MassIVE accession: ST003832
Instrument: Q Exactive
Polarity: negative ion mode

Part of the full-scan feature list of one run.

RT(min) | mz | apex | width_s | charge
13.18 | 465.094 | 4.7e4 | 13 | -
13.20 | 320.027 | 6.0e4 | 12 | -
13.23 | 579.029 | 2.1e5 | 14 | -
13.23 | 580.027 | 1.6e5 | 14 | 1
13.23 | 272.969 | 1.1e5 | 22 | -
13.26 | 361.042 | 2.4e5 | 16 | 1
13.28 | 240.871 | 6.5e4 | 26 | -
13.28 | 518.079 | 6.0e4 | 19 | -
13.28 | 259.010 | 5.4e4 | 53 | -
13.31 | 312.037 | 1.2e5 | 18 | 1
13.33 | 143.035 | 5.2e4 | 102 | -
13.33 | 238.871 | 5.0e4 | 28 | -
13.35 | 237.872 | 4.2e4 | 31 | -
13.38 | 159.030 | 4.6e4 | 22 | -
13.41 | 245.031 | 5.7e4 | 14 | -
13.43 | 231.015 | 8.3e4 | 19 | -
13.49 | 166.999 | 8.2e4 | 19 | -
13.49 | 346.043 | 7.1e4 | 21 | -
13.51 | 347.027 | 3.7e5 | 20 | 1
13.59 | 153.113 | 1.6e5 | 20 | -
13.59 | 145.099 | 7.2e4 | 19 | -
13.62 | 228.932 | 4.2e4 | 34 | -
13.64 | 281.249 | 4.7e4 | 4 | -
13.67 | 188.940 | 5.0e4 | 62 | -
13.67 | 298.914 | 4.5e4 | 43 | -
13.72 | 172.958 | 5.7e5 | 31 | -
13.72 | 154.948 | 1.7e5 | 31 | -
13.72 | 254.016 | 8.2e4 | 36 | -
13.72 | 232.925 | 7.7e4 | 25 | -
13.72 | 162.961 | 7.3e4 | 39 | -
13.72 | 226.997 | 6.1e4 | 31 | -
13.72 | 173.958 | 5.2e4 | 33 | -
13.75 | 166.055 | 2.2e5 | 299 | -
13.75 | 142.999 | 1.6e5 | 107 | -
13.79 | 331.032 | 6.9e4 | 53 | -
13.80 | 319.032 | 1.7e5 | 18 | -
13.82 | 292.978 | 6.7e4 | 14 | -
13.82 | 370.956 | 8.3e4 | 13 | 1
13.85 | 317.016 | 3.1e5 | 20 | -
13.85 | 154.999 | 2.6e5 | 31 | -
13.85 | 364.027 | 1.8e5 | 17 | -
13.85 | 128.007 | 9.0e4 | 18 | 1
13.88 | 170.994 | 3.2e5 | 22 | 1
13.88 | 337.042 | 1.1e5 | 13 | 1
13.88 | 196.062 | 6.4e4 | 12 | -
13.88 | 386.009 | 6.0e4 | 15 | -
13.88 | 440.023 | 4.5e4 | 17 | -
13.88 | 320.037 | 4.4e4 | 15 | -
13.90 | 322.067 | 3.7e5 | 12 | -
13.90 | 110.025 | 3.4e5 | 160 | -
13.90 | 663.118 | 3.3e5 | 11 | 1
13.90 | 424.037 | 1.6e5 | 12 | 1
13.90 | 502.014 | 1.4e5 | 12 | 1
13.90 | 320.044 | 1.0e5 | 11 | -
13.90 | 320.047 | 7.7e4 | 11 | -
13.90 | 342.034 | 5.7e4 | 13 | 1
13.90 | 152.983 | 5.5e4 | 20 | -
13.90 | 302.034 | 4.4e4 | 12 | -
13.92 | 685.102 | 1.3e5 | 11 | 1
13.92 | 284.042 | 8.3e4 | 12 | 1
13.93 | 159.528 | 3.2e5 | 15 | 2
13.93 | 641.136 | 1.2e5 | 9 | 1
13.93 | 146.046 | 1.1e5 | 21 | -
13.93 | 358.019 | 7.9e4 | 15 | 1
13.93 | 320.217 | 5.0e4 | 13 | -
13.93 | 128.528 | 5.0e4 | 14 | -
13.93 | 707.082 | 4.4e4 | 15 | -
13.93 | 423.041 | 4.3e4 | 12 | -
13.95 | 216.052 | 3.2e5 | 14 | 1
13.95 | 172.062 | 7.9e4 | 15 | -
13.95 | 815.249 | 5.6e4 | 9 | 1
13.95 | 837.234 | 4.9e4 | 11 | -
13.95 | 323.071 | 4.3e4 | 11 | -
13.97 | 345.059 | 1.3e5 | 17 | 1
14.00 | 516.158 | 9.3e4 | 14 | 1
14.00 | 229.036 | 5.0e4 | 21 | -
14.02 | 494.175 | 6.3e4 | 12 | -
14.02 | 538.139 | 6.0e4 | 13 | 1
14.02 | 690.274 | 4.4e4 | 12 | -
14.05 | 86.025 | 5.6e4 | 262 | -
14.10 | 347.217 | 6.2e4 | 16 | 1
14.10 | 156.078 | 7.3e4 | 21 | -
14.10 | 289.021 | 4.6e4 | 18 | -
14.13 | 195.087 | 3.5e5 | 28 | 1
14.13 | 369.199 | 1.8e5 | 18 | 1
14.13 | 138.094 | 1.5e5 | 23 | -
14.13 | 178.060 | 1.2e5 | 26 | -
14.13 | 391.181 | 4.5e4 | 19 | -
14.13 | 521.328 | 4.2e4 | 12 | 1
14.16 | 379.207 | 1.1e5 | 16 | -
14.16 | 174.102 | 4.9e4 | 24 | -
14.16 | 169.099 | 4.6e4 | 353 | -
14.18 | 145.015 | 4.2e5 | 31 | -
14.18 | 174.041 | 1.4e5 | 40 | -
14.18 | 237.125 | 9.1e4 | 345 | 1
14.18 | 212.021 | 8.9e4 | 119 | -
14.18 | 127.999 | 8.0e4 | 46 | -
14.18 | 155.994 | 4.5e4 | 34 | -
14.20 | 235.079 | 1.1e5 | 27 | -
14.20 | 301.051 | 5.4e4 | 26 | -
14.20 | 251.016 | 4.5e4 | 33 | -
14.20 | 293.064 | 4.4e4 | 23 | -
14.21 | 188.021 | 6.9e4 | 28 | -
14.23 | 182.110 | 5.0e4 | 24 | -
14.26 | 205.095 | 1.2e5 | 26 | -
14.28 | 380.048 | 5.1e4 | 38 | -
14.33 | 76.970 | 1.9e5 | 157 | -
14.36 | 336.058 | 4.8e4 | 37 | -
14.38 | 293.176 | 8.9e4 | 363 | -
14.39 | 232.925 | 1.5e5 | 180 | -
14.39 | 173.958 | 9.1e4 | 217 | -
14.41 | 154.948 | 2.6e5 | 214 | -
14.59 | 76.970 | 1.7e5 | 16 | -
14.64 | 145.015 | 3.1e5 | 12 | -
14.64 | 254.016 | 9.3e4 | 90 | -
14.64 | 226.997 | 5.0e4 | 76 | -
14.67 | 166.055 | 2.1e5 | 43 | -
14.74 | 271.010 | 4.5e4 | 26 | -
14.77 | 110.025 | 1.9e5 | 17 | -
14.90 | 145.015 | 3.1e5 | 12 | -
15.03 | 299.005 | 1.9e5 | 32 | 1
15.16 | 145.015 | 2.6e5 | 9 | -
15.16 | 76.970 | 1.7e5 | 33 | -
15.19 | 117.019 | 3.9e5 | 57 | -
15.37 | 145.015 | 2.6e5 | 9 | -
15.39 | 194.940 | 4.4e4 | 202 | -
15.42 | 128.036 | 3.4e5 | 50 | -
15.42 | 76.970 | 1.8e5 | 8 | -
15.42 | 135.945 | 1.2e5 | 224 | -
15.47 | 254.982 | 2.4e5 | 14 | 1
15.55 | 174.955 | 6.2e4 | 209 | -
15.55 | 238.892 | 4.4e4 | 17 | -
15.63 | 258.921 | 1.1e5 | 217 | -
15.63 | 105.019 | 1.1e5 | 172 | -
15.71 | 76.970 | 1.6e5 | 11 | -
15.71 | 122.968 | 1.1e5 | 160 | -
15.73 | 145.015 | 2.3e5 | 6 | -
15.78 | 128.036 | 2.7e5 | 14 | -
15.78 | 137.941 | 5.4e4 | 343 | -
15.81 | 145.015 | 2.1e5 | 16 | -
15.89 | 135.945 | 1.2e5 | 34 | -
16.02 | 128.036 | 2.9e5 | 54 | -
16.02 | 110.025 | 1.8e5 | 20 | 1
16.04 | 117.019 | 3.9e5 | 50 | -
16.07 | 89.025 | 4.6e5 | 225 | -
16.09 | 145.015 | 2.2e5 | 8 | -
16.12 | 110.025 | 1.8e5 | 6 | -
16.15 | 140.966 | 5.2e4 | 230 | -
16.22 | 87.009 | 2.2e5 | 129 | -
16.25 | 145.015 | 2.0e5 | 9 | -
16.27 | 406.903 | 7.9e4 | 185 | -
16.33 | 110.025 | 1.7e5 | 33 | -
16.48 | 240.871 | 5.8e4 | 202 | -
16.48 | 145.015 | 2.0e5 | 9 | -
16.51 | 135.945 | 1.1e5 | 31 | -
16.53 | 76.970 | 1.5e5 | 42 | -
16.59 | 320.896 | 4.4e4 | 224 | -
16.64 | 198.955 | 7.5e4 | 329 | -
16.64 | 156.943 | 6.5e4 | 234 | -
16.84 | 128.036 | 2.3e5 | 5 | -
16.90 | 76.970 | 1.4e5 | 6 | -
16.92 | 128.036 | 2.8e5 | 43 | -
16.95 | 110.025 | 1.7e5 | 17 | 1
16.97 | 145.015 | 1.5e5 | 36 | -
16.97 | 76.970 | 1.4e5 | 19 | -
17.08 | 298.914 | 6.0e4 | 210 | -
17.13 | 273.883 | 1.2e5 | 101 | -
17.21 | 272.884 | 5.4e5 | 102 | -
17.21 | 90.972 | 6.2e4 | 375 | -
17.23 | 350.862 | 8.4e4 | 43 | -
17.23 | 129.020 | 4.6e5 | 6 | -
17.26 | 314.887 | 6.5e4 | 174 | -
17.31 | 111.009 | 3.6e5 | 100 | -
17.31 | 110.025 | 1.6e5 | 9 | -
17.31 | 76.970 | 1.5e5 | 9 | -
17.31 | 71.014 | 1.3e5 | 99 | -
17.31 | 250.948 | 9.7e4 | 163 | -
17.31 | 238.871 | 4.7e4 | 176 | -
17.34 | 99.009 | 3.9e5 | 92 | -
17.36 | 117.019 | 3.6e5 | 36 | -
17.41 | 328.926 | 1.2e5 | 198 | -
17.41 | 180.959 | 7.0e4 | 224 | -
17.49 | 274.881 | 4.7e4 | 61 | -
17.60 | 145.015 | 1.4e5 | 23 | -
17.60 | 154.960 | 4.4e4 | 129 | -
17.75 | 129.020 | 5.1e5 | 37 | -
17.75 | 195.906 | 3.9e5 | 113 | -
17.78 | 192.912 | 1.2e5 | 107 | -
17.78 | 196.904 | 9.0e4 | 117 | -
17.80 | 128.036 | 2.0e5 | 6 | -
17.80 | 74.025 | 1.5e5 | 16 | -
17.85 | 254.920 | 6.6e4 | 123 | -
17.85 | 172.971 | 7.1e4 | 157 | -
17.91 | 99.009 | 3.1e5 | 6 | -
17.98 | 122.968 | 1.5e5 | 65 | -
18.01 | 94.993 | 1.7e5 | 116 | -
18.01 | 290.946 | 9.1e4 | 47 | -
18.06 | 246.930 | 6.5e4 | 59 | 1
18.06 | 204.914 | 6.3e4 | 225 | -
18.06 | 178.903 | 4.6e4 | 36 | -
18.08 | 310.878 | 4.8e4 | 15 | -
18.09 | 99.009 | 3.0e5 | 5 | -
18.09 | 244.906 | 5.9e4 | 49 | -
18.11 | 118.927 | 6.9e4 | 71 | -
18.14 | 416.843 | 4.4e4 | 9 | -
18.16 | 375.871 | 5.0e4 | 6 | -
18.16 | 135.030 | 5.9e5 | 35 | -
18.16 | 129.020 | 4.4e5 | 26 | -
18.16 | 128.036 | 2.6e5 | 23 | -
18.16 | 110.025 | 1.9e5 | 23 | -
18.16 | 417.863 | 4.7e4 | 3 | -
18.19 | 99.009 | 3.3e5 | 84 | -
18.19 | 117.929 | 2.6e5 | 25 | -
18.19 | 121.030 | 2.2e5 | 196 | -
18.19 | 145.015 | 1.5e5 | 32 | -
18.19 | 114.934 | 1.2e5 | 73 | -
18.24 | 114.936 | 5.4e4 | 136 | -
18.24 | 109.041 | 4.3e4 | 94 | -
18.27 | 966.018 | 8.1e4 | 8 | -
18.27 | 122.963 | 6.5e4 | 6 | -
18.27 | 732.431 | 4.9e4 | 8 | -
18.27 | 707.771 | 4.3e4 | 9 | -
18.29 | 188.930 | 1.2e5 | 6 | -
18.29 | 188.950 | 8.0e4 | 6 | -
18.29 | 931.196 | 7.6e4 | 7 | -
18.29 | 768.087 | 6.8e4 | 4 | -
18.29 | 232.925 | 6.6e4 | 3 | -
18.29 | 122.931 | 5.5e4 | 6 | -
18.32 | 200.958 | 8.7e4 | 12 | -
18.32 | 100.959 | 5.6e4 | 7 | -
18.34 | 188.930 | 2.3e5 | 6 | -
18.34 | 95.980 | 1.7e5 | 15 | -
18.34 | 129.031 | 1.2e5 | 308 | -
18.34 | 162.951 | 1.1e5 | 7 | -
18.34 | 310.878 | 6.1e4 | 9 | -
18.34 | 244.906 | 5.5e4 | 7 | -
18.34 | 84.991 | 5.4e4 | 9 | -
18.37 | 105.936 | 9.6e4 | 15 | -
18.37 | 655.292 | 6.0e4 | 3 | -
18.37 | 76.200 | 5.8e4 | 4 | -
18.37 | 284.959 | 4.9e4 | 6 | -
18.39 | 163.015 | 2.7e5 | 9 | -
18.39 | 180.927 | 2.6e5 | 26 | -
18.39 | 123.004 | 1.7e5 | 9 | -
18.39 | 162.970 | 1.6e5 | 4 | -
18.39 | 162.904 | 1.6e5 | 9 | -
18.39 | 79.864 | 1.4e5 | 19 | -
18.39 | 288.888 | 1.3e5 | 7 | -
18.39 | 182.924 | 1.0e5 | 10 | -
18.39 | 372.894 | 1.0e5 | 10 | -
18.39 | 101.013 | 7.4e4 | 13 | -
18.39 | 334.730 | 7.1e4 | 7 | -
18.39 | 417.862 | 6.7e4 | 9 | -
18.39 | 400.650 | 6.5e4 | 6 | -
18.39 | 294.767 | 6.3e4 | 9 | -
18.39 | 485.855 | 6.2e4 | 6 | -
18.39 | 441.107 | 5.3e4 | 4 | -
18.39 | 167.015 | 5.3e4 | 9 | -
18.39 | 383.890 | 4.4e4 | 4 | -
18.41 | 860.388 | 1.5e5 | 6 | -
18.41 | 103.413 | 1.4e5 | 6 | -
18.41 | 227.202 | 1.1e5 | 7 | -
18.41 | 120.972 | 8.4e4 | 6 | -
18.41 | 228.836 | 7.2e4 | 6 | -
18.41 | 228.910 | 6.2e4 | 4 | -
18.41 | 85.752 | 6.1e4 | 10 | -
18.41 | 228.969 | 6.0e4 | 6 | -
18.41 | 418.905 | 5.1e4 | 6 | -
18.43 | 352.863 | 2.0e5 | 22 | -
18.44 | 190.955 | 5.0e5 | 32 | -
18.44 | 653.799 | 4.1e5 | 18 | -
18.44 | 362.892 | 4.0e5 | 22 | -
18.44 | 286.891 | 3.0e5 | 22 | -
18.44 | 759.767 | 2.9e5 | 17 | -
18.44 | 102.990 | 1.8e5 | 25 | -
18.44 | 687.284 | 1.8e5 | 6 | -
18.44 | 297.915 | 1.6e5 | 20 | -
18.44 | 449.861 | 1.5e5 | 5 | -
18.44 | 271.946 | 1.3e5 | 16 | -
18.44 | 188.956 | 1.2e5 | 9 | -
18.44 | 103.028 | 1.2e5 | 10 | -
18.44 | 356.905 | 1.1e5 | 5 | -
18.44 | 506.872 | 9.3e4 | 23 | -
18.44 | 697.444 | 8.9e4 | 12 | -
18.44 | 400.826 | 8.2e4 | 25 | -
18.44 | 456.895 | 8.1e4 | 7 | -
18.44 | 364.881 | 7.3e4 | 7 | -
18.44 | 283.265 | 6.6e4 | 6 | -
18.44 | 261.918 | 6.4e4 | 6 | -
18.46 | 601.806 | 1.5e5 | 25 | -
18.46 | 408.884 | 4.3e5 | 9 | -
18.46 | 162.953 | 4.3e5 | 15 | -
18.46 | 296.919 | 4.0e5 | 24 | -
18.46 | 188.930 | 3.6e5 | 16 | -
18.46 | 162.906 | 3.4e5 | 29 | -
18.46 | 227.948 | 3.2e5 | 20 | -
18.46 | 228.842 | 3.1e5 | 25 | -
18.46 | 866.725 | 3.1e5 | 10 | -
18.46 | 706.785 | 2.7e5 | 9 | -
18.46 | 878.716 | 2.7e5 | 15 | -
18.46 | 402.885 | 2.6e5 | 23 | -
18.46 | 707.773 | 2.4e5 | 6 | -
18.46 | 101.989 | 2.3e5 | 12 | -
18.46 | 147.963 | 2.2e5 | 31 | -
18.46 | 468.856 | 2.1e5 | 20 | -
18.46 | 294.772 | 1.9e5 | 17 | -
18.46 | 82.973 | 1.8e5 | 25 | -
18.46 | 122.932 | 1.8e5 | 10 | -
18.46 | 400.660 | 1.6e5 | 15 | -
18.46 | 355.902 | 1.5e5 | 21 | -
18.46 | 782.082 | 1.4e5 | 7 | -
18.46 | 655.293 | 1.4e5 | 19 | -
18.46 | 506.794 | 1.0e5 | 7 | -
18.46 | 401.074 | 9.5e4 | 3 | -
18.46 | 268.910 | 8.0e4 | 7 | -
18.46 | 336.891 | 6.5e4 | 6 | -
18.49 | 203.987 | 4.1e5 | 33 | -
18.49 | 527.331 | 2.3e5 | 5 | -
18.49 | 73.978 | 2.3e5 | 9 | -
18.49 | 754.757 | 2.1e5 | 13 | -
18.49 | 895.708 | 2.0e5 | 7 | -
18.49 | 951.196 | 2.0e5 | 20 | -
18.49 | 76.200 | 1.8e5 | 6 | -
18.49 | 334.737 | 1.6e5 | 15 | -
18.49 | 400.834 | 1.5e5 | 23 | -
18.49 | 803.408 | 1.4e5 | 6 | -
18.49 | 121.959 | 1.4e5 | 7 | -
18.49 | 909.716 | 1.3e5 | 6 | -
18.49 | 85.752 | 1.2e5 | 7 | -
18.49 | 138.999 | 1.2e5 | 16 | -
18.49 | 498.820 | 8.7e4 | 13 | -
18.49 | 694.805 | 8.3e4 | 15 | -
18.49 | 306.922 | 8.2e4 | 16 | -
18.49 | 116.963 | 6.7e4 | 13 | -
18.49 | 367.698 | 6.6e4 | 7 | -
18.49 | 523.867 | 5.5e4 | 12 | -
18.49 | 641.779 | 5.4e4 | 7 | -
18.51 | 648.121 | 2.1e5 | 17 | -
18.51 | 440.836 | 9.6e4 | 28 | -
18.51 | 256.927 | 5.4e5 | 28 | -
18.51 | 739.764 | 4.3e5 | 23 | -
18.51 | 185.976 | 4.3e5 | 28 | -
18.51 | 246.898 | 3.0e5 | 26 | -
18.51 | 984.180 | 2.2e5 | 15 | -
18.51 | 349.390 | 2.2e5 | 7 | -
18.51 | 150.963 | 2.1e5 | 36 | -
18.51 | 454.853 | 1.9e5 | 15 | -
18.51 | 82.087 | 1.6e5 | 9 | -
18.51 | 354.893 | 1.3e5 | 4 | -
18.51 | 100.219 | 1.2e5 | 26 | -
18.51 | 347.716 | 8.5e4 | 7 | -
18.51 | 400.647 | 8.5e4 | 3 | -
18.51 | 574.821 | 8.4e4 | 16 | -
18.51 | 440.619 | 8.3e4 | 12 | -
18.51 | 354.860 | 7.2e4 | 17 | -
18.51 | 352.946 | 7.0e4 | 7 | -
18.53 | 600.818 | 1.2e5 | 10 | -
18.53 | 614.805 | 5.3e5 | 26 | 1
18.53 | 187.956 | 5.3e5 | 31 | 1
18.53 | 580.314 | 4.4e5 | 23 | 2
18.53 | 343.898 | 4.0e5 | 15 | -
18.53 | 269.928 | 3.8e5 | 28 | -
18.53 | 588.837 | 3.5e5 | 19 | -
18.53 | 673.800 | 3.5e5 | 4 | -
18.53 | 465.856 | 3.4e5 | 25 | -
18.53 | 228.941 | 3.3e5 | 16 | -
18.53 | 165.974 | 3.2e5 | 23 | -
18.53 | 760.759 | 3.1e5 | 15 | -
18.53 | 99.007 | 3.0e5 | 28 | -
18.53 | 825.064 | 2.8e5 | 15 | -
18.53 | 860.389 | 2.8e5 | 9 | -
18.53 | 168.962 | 2.5e5 | 39 | -
18.53 | 590.816 | 2.5e5 | 19 | -
18.53 | 334.914 | 2.5e5 | 12 | -
18.53 | 244.964 | 2.4e5 | 16 | -
18.53 | 388.888 | 2.3e5 | 16 | -
18.53 | 966.019 | 2.3e5 | 19 | -
18.53 | 684.113 | 2.2e5 | 12 | -
18.53 | 420.865 | 1.9e5 | 8 | -
18.53 | 134.973 | 1.8e5 | 19 | -
18.53 | 70.313 | 1.8e5 | 9 | -
18.53 | 163.994 | 1.7e5 | 22 | -
18.53 | 156.955 | 1.7e5 | 19 | -
18.53 | 440.830 | 1.6e5 | 26 | -
18.53 | 779.765 | 1.5e5 | 7 | -
18.53 | 489.854 | 1.5e5 | 10 | -
18.53 | 505.849 | 1.4e5 | 22 | -
18.53 | 117.929 | 1.4e5 | 6 | -
18.53 | 110.025 | 1.3e5 | 10 | -
18.53 | 271.938 | 1.2e5 | 10 | -
18.53 | 83.726 | 1.2e5 | 26 | -
18.53 | 626.131 | 1.2e5 | 9 | -
18.53 | 363.887 | 1.2e5 | 13 | -
18.53 | 266.929 | 1.1e5 | 23 | -
18.53 | 458.828 | 1.1e5 | 28 | -
18.53 | 394.853 | 9.8e4 | 16 | -
18.53 | 350.930 | 8.2e4 | 16 | -
18.53 | 571.823 | 6.8e4 | 9 | -
18.53 | 350.871 | 5.7e4 | 12 | -
18.53 | 375.899 | 5.4e4 | 4 | -
